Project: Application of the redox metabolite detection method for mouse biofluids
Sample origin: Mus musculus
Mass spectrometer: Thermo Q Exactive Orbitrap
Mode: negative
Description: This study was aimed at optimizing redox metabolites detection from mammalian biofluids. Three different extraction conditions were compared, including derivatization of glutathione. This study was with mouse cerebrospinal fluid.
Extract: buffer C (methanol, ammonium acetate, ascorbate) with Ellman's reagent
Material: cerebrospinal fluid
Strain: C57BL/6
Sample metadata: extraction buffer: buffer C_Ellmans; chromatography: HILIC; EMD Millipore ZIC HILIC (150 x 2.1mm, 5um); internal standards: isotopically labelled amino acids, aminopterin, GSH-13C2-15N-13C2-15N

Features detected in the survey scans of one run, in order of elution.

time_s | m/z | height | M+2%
391 | 87.885 | 7.6e4 | -
391 | 410.960 | 7.3e4 | -
391 | 242.982 | 7.0e4 | -
391 | 137.036 | 5.7e4 | -
391 | 130.999 | 5.1e4 | -
391 | 233.982 | 4.5e4 | -
391 | 245.982 | 3.8e4 | -
391 | 426.070 | 3.5e4 | -
391 | 245.015 | 3.2e4 | -
391 | 346.042 | 3.1e4 | -
392 | 350.976 | 4.9e5 | 10
392 | 260.993 | 4.7e5 | -
392 | 275.979 | 3.5e5 | -
392 | 276.988 | 3.2e5 | -
392 | 303.975 | 2.1e5 | -
392 | 277.996 | 1.2e5 | -
392 | 408.059 | 9.3e4 | -
392 | 531.944 | 8.6e4 | -
392 | 594.982 | 8.2e4 | -
392 | 422.996 | 6.0e4 | -
392 | 277.975 | 4.3e4 | -
392 | 301.011 | 4.2e4 | -
392 | 338.958 | 4.0e4 | -
392 | 593.983 | 3.4e4 | -
392 | 115.076 | 3.9e5 | -
392 | 121.030 | 3.2e5 | -
392 | 518.963 | 2.2e5 | -
392 | 387.018 | 1.2e5 | -
392 | 193.024 | 1.1e5 | -
392 | 379.007 | 9.6e4 | -
392 | 228.205 | 7.2e4 | -
392 | 254.221 | 7.0e4 | -
392 | 118.015 | 6.8e4 | -
392 | 200.174 | 6.5e4 | -
392 | 266.151 | 5.3e4 | -
392 | 145.123 | 4.4e4 | -
392 | 141.092 | 4.3e4 | -
392 | 144.002 | 4.3e4 | -
392 | 112.004 | 4.1e4 | -
392 | 137.104 | 3.9e4 | -
392 | 164.056 | 3.8e4 | -
392 | 345.058 | 3.2e4 | -
394 | 161.009 | 5.0e5 | -
394 | 353.037 | 1.4e5 | -
394 | 361.022 | 8.8e4 | -
394 | 131.024 | 7.3e4 | -
394 | 251.017 | 6.2e4 | -
394 | 227.071 | 4.6e4 | -
394 | 150.002 | 4.6e4 | -
394 | 131.035 | 4.2e4 | -
394 | 277.057 | 3.4e4 | -
395 | 273.976 | 2.7e5 | -
395 | 394.987 | 2.7e5 | -
395 | 330.047 | 2.3e5 | -
395 | 428.932 | 2.1e5 | -
395 | 184.961 | 1.7e5 | -
395 | 196.979 | 1.7e5 | -
395 | 261.980 | 1.6e5 | -
395 | 232.974 | 1.0e5 | -
395 | 153.992 | 9.9e4 | -
395 | 227.005 | 8.8e4 | -
395 | 372.971 | 8.1e4 | -
395 | 394.923 | 6.9e4 | -
395 | 262.988 | 6.5e4 | -
395 | 154.985 | 6.4e4 | -
395 | 217.016 | 4.7e4 | -
395 | 185.118 | 4.0e4 | -
395 | 365.056 | 3.7e4 | -
395 | 224.083 | 3.5e4 | -
395 | 312.036 | 3.5e4 | -
395 | 137.024 | 3.5e4 | -
397 | 405.029 | 1.1e5 | -
397 | 343.028 | 8.7e4 | -
397 | 267.233 | 6.9e4 | -
397 | 242.078 | 6.4e4 | -
397 | 519.966 | 5.5e4 | -
397 | 360.996 | 5.4e4 | -
397 | 392.048 | 4.2e4 | -
397 | 109.041 | 3.3e4 | -
398 | 76.970 | 3.4e5 | -
398 | 80.965 | 2.0e5 | -
398 | 135.945 | 6.6e4 | -
398 | 118.041 | 5.6e4 | -
398 | 128.997 | 4.7e4 | -
398 | 123.009 | 4.0e4 | -
398 | 107.050 | 3.7e4 | -
400 | 163.061 | 5.8e5 | -
400 | 348.979 | 5.2e4 | -
400 | 200.021 | 3.8e4 | -
400 | 173.082 | 3.2e4 | -
401 | 661.122 | 8.0e4 | -
401 | 422.997 | 3.2e4 | -
401 | 229.986 | 5.3e5 | -
401 | 260.993 | 2.6e5 | -
401 | 416.947 | 2.4e5 | -
401 | 350.975 | 2.1e5 | -
401 | 330.047 | 1.4e5 | -
401 | 276.988 | 1.0e5 | -
401 | 321.985 | 8.8e4 | -
401 | 323.007 | 7.1e4 | -
401 | 228.013 | 7.1e4 | -
401 | 587.996 | 7.0e4 | -
401 | 261.980 | 5.7e4 | -
401 | 277.995 | 5.6e4 | -
401 | 137.967 | 5.6e4 | -
401 | 277.944 | 5.5e4 | -
401 | 151.001 | 3.9e4 | -
401 | 225.186 | 3.6e4 | -
401 | 154.947 | 3.5e4 | -
401 | 352.991 | 3.4e4 | -
401 | 206.031 | 3.2e4 | -
403 | 213.186 | 6.6e4 | -
403 | 183.103 | 4.2e4 | -
403 | 230.000 | 3.9e4 | -
403 | 197.979 | 3.8e4 | -
403 | 496.020 | 3.5e4 | -
403 | 100.040 | 3.4e4 | -
404 | 75.009 | 5.3e5 | -
404 | 231.012 | 1.3e5 | -
404 | 243.062 | 1.1e5 | -
404 | 514.030 | 8.6e4 | -
404 | 171.066 | 5.3e4 | -
404 | 113.061 | 3.5e4 | -
406 | 322.003 | 4.2e5 | -
406 | 115.004 | 2.9e5 | -
406 | 286.919 | 2.4e5 | -
406 | 151.981 | 8.6e4 | -
406 | 120.999 | 6.6e4 | -
406 | 222.982 | 6.5e4 | -
406 | 213.002 | 6.5e4 | -
406 | 292.964 | 5.2e4 | -
406 | 123.902 | 4.7e4 | -
406 | 105.936 | 4.6e4 | -
406 | 99.045 | 4.3e4 | -
406 | 302.052 | 4.2e4 | -
406 | 300.037 | 3.5e4 | -
406 | 320.991 | 3.3e4 | -
406 | 336.020 | 3.3e4 | -
407 | 260.993 | 4.5e5 | 7
407 | 350.976 | 3.8e5 | 9
407 | 586.994 | 3.5e5 | 8
407 | 416.948 | 2.6e5 | -
407 | 321.986 | 2.1e5 | 12
407 | 276.988 | 2.0e5 | -
407 | 275.980 | 1.8e5 | -
407 | 362.994 | 1.7e5 | -
407 | 330.047 | 1.5e5 | -
407 | 520.964 | 1.4e5 | -
407 | 398.956 | 1.1e5 | -
407 | 365.975 | 9.9e4 | -
407 | 531.944 | 9.5e4 | -
407 | 277.996 | 9.1e4 | -
407 | 277.944 | 8.2e4 | -
407 | 608.975 | 6.0e4 | -
407 | 625.951 | 5.2e4 | -
407 | 338.958 | 4.0e4 | -
407 | 410.960 | 4.0e4 | -
407 | 301.011 | 3.2e4 | -
407 | 584.978 | 3.2e4 | -
407 | 303.975 | 1.9e5 | -
407 | 273.976 | 1.8e5 | -
407 | 184.961 | 1.2e5 | -
407 | 261.981 | 1.2e5 | -
407 | 98.743 | 1.0e5 | -
407 | 661.123 | 9.3e4 | -
407 | 228.013 | 8.4e4 | -
407 | 227.005 | 6.9e4 | -
407 | 232.974 | 6.9e4 | -
407 | 312.172 | 6.5e4 | -
407 | 170.995 | 6.1e4 | -
407 | 152.035 | 6.0e4 | -
407 | 146.025 | 6.0e4 | -
407 | 86.000 | 5.5e4 | -
407 | 169.087 | 5.1e4 | -
407 | 134.047 | 5.0e4 | -
407 | 153.993 | 5.0e4 | -
407 | 242.982 | 4.8e4 | -
407 | 170.028 | 4.0e4 | -
407 | 567.981 | 3.6e4 | -
407 | 174.041 | 3.5e4 | -
408 | 278.013 | 2.3e5 | -
408 | 319.987 | 2.2e5 | -
409 | 151.994 | 5.5e4 | -
409 | 512.014 | 5.2e4 | -
410 | 275.997 | 4.1e5 | -
410 | 525.046 | 7.1e4 | -
410 | 289.029 | 5.0e5 | 5
410 | 135.030 | 4.3e5 | -
410 | 228.997 | 2.8e5 | -
410 | 245.039 | 7.3e4 | -
410 | 507.036 | 5.7e4 | -
410 | 304.068 | 5.7e4 | -
410 | 100.004 | 5.0e4 | -
410 | 297.883 | 3.9e4 | -
412 | 205.160 | 8.5e4 | -
412 | 355.001 | 4.9e4 | -
412 | 200.019 | 3.3e4 | -
412 | 113.061 | 3.1e4 | -
413 | 115.004 | 3.6e5 | -
413 | 138.020 | 3.5e5 | -
